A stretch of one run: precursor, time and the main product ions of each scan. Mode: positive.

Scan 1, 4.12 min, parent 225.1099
[52.0795, 4], [75.8984, 5], [79.0544, 6], [81.0338, 9], [84.0809, 5], [89.9029, 5], [94.8641, 5], [95.0853, 7], [119.0855, 7], [126.0552, 8], [127.8383, 8], [133.1020, 6], [169.1020, 8], [207.1363, 8], [225.1101, 100]

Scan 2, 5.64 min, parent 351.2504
[57.9620, 2], [59.9176, 2], [65.9812, 2], [67.0545, 3], [81.0701, 3], [93.0699, 3], [95.0857, 5], [109.1009, 3], [119.8343, 3], [121.1012, 2], [133.1014, 4], [135.1167, 3], [147.1165, 4], [161.1323, 4], [173.1317, 3], [189.1638, 3], [241.1949, 3], [259.2049, 4], [324.6644, 3], [333.2779, 4], [351.2509, 100]

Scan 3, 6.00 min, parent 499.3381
[50.9333, 6], [55.0546, 6], [104.1069, 17], [151.8313, 6], [209.0358, 7], [441.2380, 13], [447.1281, 8], [499.3310, 100]

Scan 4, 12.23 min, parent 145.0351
[62.9294, 3], [84.9597, 16], [97.0076, 9], [102.9701, 3], [121.9661, 22], [122.0192, 100]

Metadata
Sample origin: Mus musculus
Acquired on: Q Exactive
Sample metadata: sleep: ad libitum; time: surgery; strain: C57BL/6N; material: stool; treatment: BBS (control); extract: methanol-water (1:1); method: C18 reverse phase, positive mode, Q Exactive; latitude and longitude as deposited: 42.06 N, 87.67 W
Data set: ONR Primary - Stool
Tags: sleep, GNPS, ONR, Stool, Metabolomics
